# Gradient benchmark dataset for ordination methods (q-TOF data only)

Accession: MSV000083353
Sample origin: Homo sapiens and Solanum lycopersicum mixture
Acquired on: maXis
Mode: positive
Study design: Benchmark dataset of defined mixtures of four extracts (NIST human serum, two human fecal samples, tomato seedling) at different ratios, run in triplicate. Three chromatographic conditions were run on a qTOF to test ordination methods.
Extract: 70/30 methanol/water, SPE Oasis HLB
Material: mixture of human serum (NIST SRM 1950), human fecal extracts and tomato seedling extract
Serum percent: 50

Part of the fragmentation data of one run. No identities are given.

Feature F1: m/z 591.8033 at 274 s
104.1069(20%);157.0071(6%);159.0002(9%);170.9920(9%);182.9917(6%);184.0718(100%);186.0745(5%);188.9962(8%);201.0084(6%);203.0172(5%);203.1786(6%);261.0264(17%);279.0378(18%);293.0577(39%);294.0574(7%);297.0480(17%);309.0519(6%);311.0627(6%);317.1741(16%);321.0504(40%);322.0546(8%);335.0768(6%);335.1835(9%);335.2143(7%);450.2917(11%);455.0966(6%);468.3047(17%);469.3174(5%)

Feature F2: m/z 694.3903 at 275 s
91.0390(10%);109.0995(9%);121.1012(10%);131.0846(11%);133.1028(9%);149.0075(11%);158.9943(12%);159.1126(13%);163.1452(12%);177.0098(13%);177.1628(14%);228.0520(10%);243.2114(9%);261.2190(67%);262.2198(19%);277.1372(30%);293.0531(27%);311.0650(13%);321.0512(20%);335.2587(12%);353.2631(19%);354.2602(9%);358.1643(100%);358.6625(24%);359.1688(12%);534.2974(11%);615.3100(14%);622.0344(10%)

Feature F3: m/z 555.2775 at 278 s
97.0933(5%);109.0322(6%);109.0992(17%);113.0913(11%);121.0982(22%);123.1189(8%);135.1177(24%);137.1326(8%);149.1351(12%);151.1413(9%);163.1461(8%);190.9979(8%);219.2110(90%);220.2143(21%);237.2200(100%);238.2234(20%);255.2332(9%);311.2559(91%);312.2644(23%);329.2692(7%)

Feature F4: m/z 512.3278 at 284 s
86.0946(4%);104.1059(24%);124.9757(2%);124.9970(6%);184.0736(100%);185.0801(6%);258.1118(4%);494.3183(6%);512.3339(18%)

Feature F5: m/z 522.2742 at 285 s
93.0702(4%);95.0863(6%);107.0857(9%);109.1002(5%);119.0785(3%);121.1004(4%);123.1132(5%);135.1151(10%);149.1314(3%);153.1274(3%);161.1321(7%);163.1478(5%);168.0018(4%);173.0224(5%);175.1421(3%);179.1468(3%);184.0713(7%);185.0777(3%);189.1630(3%);245.2268(5%);263.2375(6%);337.2224(5%);337.2738(100%);338.2762(15%);339.2777(3%);350.2706(14%);457.1899(3%)

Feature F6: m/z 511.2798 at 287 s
104.1041(8%);124.9985(3%);126.0046(2%);138.0252(2%);163.0162(3%);181.0809(4%);184.0430(3%);184.0737(53%);185.0808(4%);209.0853(3%);511.2870(100%)

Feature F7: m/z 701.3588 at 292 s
84.0421(8%);104.1069(8%);181.0812(9%);196.0484(7%);203.0469(11%);223.0910(7%);278.1422(9%);279.1722(8%);347.1017(12%);349.1660(8%);365.1058(38%);421.1287(9%);440.1122(8%);539.3187(100%);540.3265(43%);699.3570(9%)

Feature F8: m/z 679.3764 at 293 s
91.0385(4%);95.0830(4%);97.0625(4%);109.0987(11%);121.0980(5%);123.1152(9%);133.1029(5%);137.1301(7%);145.0500(5%);147.1165(4%);149.1334(7%);151.1472(6%);161.1304(8%);163.1443(12%);165.1631(7%);175.1479(11%);179.1779(4%);189.1637(6%);245.2248(68%);246.2274(11%);263.2361(100%);264.2409(18%);265.2456(5%);337.2104(4%);337.2731(64%);338.2766(11%);355.2879(4%);622.0277(12%)

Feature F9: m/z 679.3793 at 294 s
91.0377(4%);95.0852(7%);107.0835(4%);109.1000(9%);121.1010(6%);123.1156(6%);133.1012(5%);135.1130(8%);137.1297(8%);145.0489(6%);147.1159(12%);149.1302(10%);151.1491(5%);155.1439(8%);161.1329(10%);163.0588(11%);163.1456(9%);165.1625(9%);175.1478(12%);179.1780(4%);189.1636(8%);245.2257(69%);246.2290(11%);263.2372(100%);264.2395(18%);337.2735(60%);338.2741(12%);622.0307(9%)

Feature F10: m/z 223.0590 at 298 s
137.9719(14%);155.9714(16%);191.0005(100%);192.0014(26%);207.0294(71%);208.0335(39%);209.0140(79%);210.0138(15%);211.0033(19%);213.0099(22%)

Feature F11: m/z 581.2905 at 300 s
95.0839(15%);107.0855(6%);109.0996(17%);119.0847(5%);121.1007(9%);123.1154(11%);133.0990(10%);135.1168(9%);137.1311(9%);141.1249(4%);147.1159(10%);149.1319(14%);151.1475(6%);161.1313(17%);163.1473(18%);165.1626(8%);175.1477(20%);177.1623(6%);179.1779(4%);181.1570(4%);189.1637(7%);193.1570(4%);245.2249(69%);246.2296(11%);263.2369(100%);264.2403(25%);337.2727(47%);338.2751(8%)

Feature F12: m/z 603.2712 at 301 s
115.0332(3%);149.0175(2%);212.9812(4%);230.9940(8%);249.0055(16%);303.2282(2%);324.0254(2%);341.0527(11%);377.2650(100%);378.2682(27%);379.2722(5%);419.2856(3%);469.2869(2%);505.3148(3%);603.2802(8%)

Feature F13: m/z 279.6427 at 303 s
86.0956(11%);98.9852(5%);104.1061(21%);112.9908(9%);118.9191(12%);124.9993(72%);128.9845(4%);131.0028(5%);136.9268(19%);149.0081(5%);154.9425(11%);162.9483(14%);166.0638(7%);171.0319(7%);172.9518(12%);180.9573(16%);181.0251(18%);184.0727(100%);185.0770(8%);189.0432(7%);190.9607(24%);198.9682(27%);210.9739(5%);214.9610(5%);216.9794(25%);228.9791(6%);240.0998(31%);241.1085(9%)

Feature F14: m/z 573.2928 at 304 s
98.9807(3%);127.0384(2%);155.0102(14%);173.0207(3%);184.0737(5%);239.2341(3%);240.2363(2%);257.2478(2%);261.0388(5%);313.2737(100%);314.2762(20%);390.1839(2%)

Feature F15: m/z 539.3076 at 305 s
104.1062(12%);111.0808(8%);123.0771(3%);123.1185(9%);124.9986(6%);146.9798(83%);172.9554(3%);184.0733(14%);206.0656(3%);240.0989(22%);254.9925(4%);263.2335(7%);304.9638(4%);337.2039(7%);337.2734(100%);338.2735(6%);359.2542(8%);364.0309(4%);369.2002(4%);389.2094(4%);443.1844(4%);473.1881(7%);483.2511(33%)

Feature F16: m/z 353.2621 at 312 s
77.0361(11%);79.0517(15%);81.0692(17%);91.0551(24%);93.0674(36%);95.0838(71%);105.0672(33%);107.0843(93%);109.0988(58%);117.0690(19%);119.0831(18%);121.0988(39%);123.1151(26%);131.0841(45%);133.1003(50%);135.1179(60%);145.1017(40%);147.1167(24%);149.1315(34%);159.1174(23%);161.1306(25%);163.1465(21%);173.1302(41%);187.1472(37%);219.1728(10%);243.2102(20%);261.2212(100%);262.2247(19%)

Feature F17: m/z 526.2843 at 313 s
91.0538(10%);93.0690(10%);98.9827(17%);105.0668(11%);109.1003(13%);117.0726(10%);128.0638(8%);129.0631(11%);131.0848(12%);133.0971(14%);145.0991(14%);157.0998(15%);183.1156(8%);184.0740(20%);185.0760(16%);186.0748(9%);195.1058(9%);199.1502(10%);216.0643(9%);229.1579(9%);354.2796(25%);361.2777(10%);385.2727(100%);386.2700(14%);401.2625(15%);479.1805(13%);481.2304(57%);482.2366(21%)

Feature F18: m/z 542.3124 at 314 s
86.0956(3%);104.1047(32%);146.9808(21%);184.0724(22%);337.2062(3%);337.2730(17%);338.2773(4%);439.2184(3%);473.1982(3%);483.2480(100%);484.2508(25%);485.2526(4%);502.3283(4%)

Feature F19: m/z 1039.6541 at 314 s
104.1054(9%);184.0726(20%);502.3280(5%);520.3392(100%);521.3428(26%);522.3448(5%)

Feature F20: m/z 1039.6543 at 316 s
104.1056(11%);184.0725(24%);502.3301(5%);520.3392(100%);521.3425(26%);522.3453(4%)

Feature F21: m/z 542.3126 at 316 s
86.0949(2%);104.1057(21%);124.9990(5%);146.9804(4%);184.0724(100%);185.0762(4%);258.1102(2%);337.2737(3%);483.2479(22%);484.2512(6%);526.3284(4%)

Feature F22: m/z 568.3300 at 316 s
86.0946(2%);104.1056(20%);124.9988(4%);146.9807(3%);184.0726(100%);185.0759(5%);258.1109(2%);507.2485(16%);508.2502(5%);550.3293(2%)

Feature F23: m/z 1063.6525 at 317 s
86.0957(3%);104.1056(32%);105.1066(2%);184.0722(58%);185.0754(4%);258.1103(2%);483.2515(5%);502.3333(7%);503.3443(2%);520.3386(100%);521.3423(29%);522.3457(5%);526.3229(6%);527.3179(2%);534.3602(2%);542.3195(9%);543.3187(2%);544.3383(97%);545.3424(26%);546.3471(7%)

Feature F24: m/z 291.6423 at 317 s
86.0944(25%);91.0505(7%);104.1039(43%);112.9888(27%);118.9170(10%);124.9985(25%);136.9302(10%);149.0101(7%);154.9427(13%);162.9485(25%);171.0321(7%);172.9468(14%);180.9552(25%);184.0731(100%);190.9666(27%);192.9536(11%);198.9665(34%);199.0361(8%);210.9695(24%);214.9598(6%);216.9790(53%);219.9643(7%);221.9796(8%);228.9810(22%);249.1822(6%);258.0180(8%);258.0420(6%);274.9856(8%)

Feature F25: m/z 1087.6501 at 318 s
104.1050(29%);105.1071(2%);184.0722(54%);483.2544(4%);502.3243(3%);520.2833(2%);520.3423(10%);521.3244(2%);526.3251(8%);527.3286(2%);542.3093(3%);544.2444(3%);544.3370(100%);545.3437(27%);546.3497(7%);558.2807(2%);566.3273(6%);568.3452(9%);569.3300(4%)

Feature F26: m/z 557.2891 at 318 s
95.0837(10%);97.1003(4%);109.0992(9%);123.1155(7%);127.0385(2%);137.1307(4%);184.0732(3%);191.0004(5%);221.2261(5%);239.2364(55%);240.2395(10%);257.2466(17%);258.2519(3%);313.2729(100%);314.2767(22%);315.2795(2%);331.2810(3%)

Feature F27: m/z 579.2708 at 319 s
149.0223(5%);212.9826(3%);230.9926(10%);249.0029(11%);313.2761(2%);341.0498(7%);353.2665(100%);354.2684(19%);355.2763(2%);395.2818(4%);481.3216(3%)

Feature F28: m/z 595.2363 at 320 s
124.9870(9%);143.0040(9%);144.9839(7%);161.0116(10%);162.9887(9%);182.9948(10%);201.0061(24%);219.0155(24%);224.9810(9%);240.9658(7%);242.9842(10%);246.9563(18%);264.9690(64%);282.9788(100%);283.9803(13%);295.1972(20%);300.9896(93%);302.9917(7%);313.2044(28%);314.2062(12%);331.2141(55%);357.0121(14%);369.2267(19%);375.0228(24%);387.2367(13%);467.1966(7%);535.2224(12%);577.2424(10%)

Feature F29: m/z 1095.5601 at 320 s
127.0376(3%);191.0009(7%);209.0115(3%);239.2367(31%);240.2398(7%);257.2466(3%);265.0367(2%);313.2728(13%);314.2775(3%);539.2886(100%);540.2905(28%);541.2910(8%)

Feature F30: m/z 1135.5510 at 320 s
230.9906(2%);249.0050(3%);341.0511(5%);353.2663(88%);354.2684(18%);561.2737(2%);579.2808(100%);580.2844(22%);581.2820(9%)

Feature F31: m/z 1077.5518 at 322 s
104.1047(13%);105.1105(4%);151.0078(3%);184.0738(31%);185.0746(5%);190.9995(4%);209.0121(6%);239.2378(26%);240.2389(8%);257.2454(3%);313.2761(39%);314.2730(5%);502.3330(7%);520.3422(79%);521.3432(32%);537.3209(4%);539.2165(3%);539.2878(100%);540.2308(6%);540.2883(26%);541.2847(9%);595.2482(19%);596.2521(4%);601.2629(3%);1077.5516(4%)

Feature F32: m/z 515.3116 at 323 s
91.0531(4%);93.0673(5%);95.0840(12%);105.0683(7%);107.0838(9%);109.0996(14%);119.0836(7%);121.0993(22%);123.1161(7%);131.0841(11%);133.1002(10%);135.1160(26%);145.1007(14%);147.1151(11%);149.1313(23%);159.1154(12%);161.1309(12%);163.1482(13%);173.1324(13%);175.1475(4%);187.1485(13%);201.1607(4%);233.2250(5%);243.2094(19%);261.2199(100%);262.2240(15%);335.2568(9%);353.2703(6%)

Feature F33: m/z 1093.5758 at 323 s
191.0032(3%);239.2371(14%);240.2432(2%);313.2737(6%);537.3036(100%);538.3069(29%);539.2888(60%);540.2913(10%);541.2887(3%);579.2791(2%)

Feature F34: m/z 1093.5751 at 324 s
104.1060(5%);151.0094(2%);184.0724(4%);191.0011(7%);239.2348(27%);240.2381(2%);257.2452(2%);265.0384(2%);313.2736(13%);355.2905(3%);518.3180(3%);537.3025(100%);538.3059(32%);539.2896(93%);540.2917(17%);541.2830(5%);579.2847(2%);595.2448(2%);1090.5897(2%);1091.6086(2%)

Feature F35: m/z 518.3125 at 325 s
86.0951(3%);104.1056(18%);124.9981(4%);146.9813(45%);184.0727(100%);185.0746(3%);239.2399(2%);240.0982(4%);257.2463(4%);258.1145(4%);313.2727(47%);314.2723(6%);337.2731(2%);459.2479(22%);460.2506(4%);502.3297(4%);518.3197(5%)

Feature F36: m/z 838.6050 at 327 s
104.1054(20%);107.0850(7%);114.0895(20%);121.0983(13%);135.1157(7%);146.9829(7%);147.1145(25%);149.1330(10%);159.1110(10%);161.1326(38%);173.1322(12%);184.0721(77%);240.0980(8%);255.2109(100%);256.2123(22%);261.2209(22%);273.2219(13%);313.2741(11%);405.2566(7%);423.2792(10%);459.2468(27%);460.2517(8%);518.3204(29%);519.3234(12%);695.4907(22%);696.4965(8%);820.6088(38%);821.6100(13%)

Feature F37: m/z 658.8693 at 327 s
96.0816(4%);109.0982(3%);124.1116(6%);145.0975(5%);147.1177(3%);159.1127(6%);161.1305(15%);162.1365(3%);184.0720(6%);239.2397(5%);240.1044(3%);240.2369(3%);241.0683(3%);243.2110(5%);255.2110(8%);261.2257(5%);313.2746(14%);314.2733(6%);416.3500(30%);417.3609(9%);479.1390(6%);587.3185(6%);601.2623(5%);602.0298(3%);622.0304(3%);649.8705(9%);650.3668(7%);658.8757(100%)

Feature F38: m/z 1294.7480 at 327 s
104.1054(22%);114.0900(13%);115.0386(8%);123.1174(11%);127.0387(11%);145.0477(14%);184.0730(44%);237.1857(5%);255.2097(28%);256.2152(10%);261.2219(22%);273.2220(19%);387.2516(14%);398.3427(41%);399.3444(11%);405.2661(14%);416.3502(100%);417.3558(12%);423.2696(19%);424.2810(11%);496.3338(13%);518.3195(27%);519.3232(7%);695.4870(11%);838.6191(27%);839.6197(13%);840.6187(5%);1162.7334(8%)

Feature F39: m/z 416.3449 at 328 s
105.0697(15%);114.0894(10%);121.0993(16%);124.1112(17%);133.0991(12%);135.1155(11%);145.0991(13%);147.1179(9%);151.1088(8%);159.1161(12%);161.1312(100%);162.1306(10%);173.1297(18%);181.0800(10%);184.0719(33%);195.1072(7%);213.1683(8%);255.2085(97%);256.2118(10%);273.2223(77%);274.2211(20%);295.2005(9%);313.2045(20%);331.2160(19%);337.2035(9%);398.2817(7%);398.3444(63%);399.3419(23%)

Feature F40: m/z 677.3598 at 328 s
124.9968(6%);140.0673(5%);184.0710(8%);185.0423(6%);233.1462(7%);250.0244(5%);259.0803(5%);264.2666(7%);275.1394(5%);275.9879(6%);333.1504(5%);347.1027(6%);347.1715(6%);378.0237(5%);416.3509(21%);417.3512(7%);506.4965(8%);515.3188(100%);516.3232(29%)

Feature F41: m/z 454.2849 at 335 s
95.0855(5%);123.1216(2%);155.0079(5%);198.0488(2%);216.0641(2%);239.2382(5%);282.2767(18%);283.2800(6%);313.2729(100%);314.2765(25%);315.2813(2%)

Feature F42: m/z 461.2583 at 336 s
91.0479(4%);93.0688(19%);95.0850(7%);98.9833(19%);107.0860(12%);109.1007(17%);117.0669(4%);119.0835(10%);121.1005(16%);122.1048(4%);123.1146(12%);127.0139(30%);131.0855(4%);133.1004(9%);135.1136(15%);145.0977(5%);149.1303(10%);155.0079(9%);159.1136(7%);173.1304(5%);183.0457(10%);184.0725(4%);201.0501(8%);261.2217(7%);279.2314(4%);335.2579(100%);336.2639(17%);337.2595(4%)

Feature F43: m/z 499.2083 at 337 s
104.1051(14%);124.9981(6%);184.0729(100%);185.0757(10%);200.9795(3%);218.9920(4%);257.0100(2%);313.2733(3%);317.1783(4%);471.1841(3%);496.3398(5%);497.3507(3%)

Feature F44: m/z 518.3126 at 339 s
86.0953(3%);104.1054(34%);105.1089(2%);146.9809(23%);184.0722(7%);216.9792(2%);313.2734(25%);314.2771(6%);415.2209(3%);459.2472(100%);460.2516(24%);461.2534(3%);478.3264(4%)

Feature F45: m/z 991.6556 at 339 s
104.1055(8%);184.0727(19%);478.3290(5%);496.3391(100%);497.3426(25%);498.3450(4%)

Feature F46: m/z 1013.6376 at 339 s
104.1055(33%);105.1092(2%);459.2481(37%);460.2518(7%);496.3391(5%);510.3557(4%);515.3138(2%);518.3211(100%);519.3251(25%);520.3290(5%);1011.1524(3%)

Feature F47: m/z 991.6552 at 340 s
104.1053(10%);184.0723(21%);478.3280(5%);496.3386(100%);497.3419(25%);498.3442(4%)

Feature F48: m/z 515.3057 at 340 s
86.0943(4%);104.1054(55%);124.9992(2%);146.9806(19%);162.9457(3%);180.9560(3%);184.0729(8%);198.9676(4%);216.9771(6%);228.9787(2%);240.1012(4%);296.9424(2%);313.2729(33%);314.2766(4%);334.9608(4%);415.2216(2%);437.1989(2%);449.1987(5%);459.2481(100%);460.2524(5%);478.2625(4%);478.3290(14%);479.3333(3%)

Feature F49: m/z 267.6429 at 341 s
86.0942(10%);98.9826(9%);104.1049(57%);112.9907(33%);118.9176(29%);124.9990(41%);131.0000(18%);136.9306(38%);139.0345(6%);149.0119(20%);154.9394(31%);162.9455(34%);163.0157(5%);166.0632(7%);172.9509(43%);180.9577(36%);184.0719(100%);185.0710(6%);190.9613(56%);192.9570(12%);198.9671(42%);210.9671(10%);214.9617(6%);216.9781(59%);228.9765(21%);240.0979(5%);244.0284(7%);258.0446(11%)

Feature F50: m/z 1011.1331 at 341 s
104.1055(47%);105.1095(3%);184.0731(2%);459.2476(47%);460.2501(8%);478.3290(2%);496.3395(5%);510.3553(4%);515.3140(3%);518.3217(100%);519.3253(18%)

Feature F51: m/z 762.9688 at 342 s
86.0941(2%);104.1059(100%);146.9848(3%);184.0725(25%);240.1023(4%);313.2710(8%);334.9562(2%);449.1922(5%);459.2500(46%);460.2536(8%);478.2701(5%);478.3233(20%);479.3309(5%);496.3393(10%);497.3344(2%);515.3171(4%);515.8181(4%);518.3199(32%);519.3220(9%);534.2783(4%);555.1830(4%);599.2122(3%)
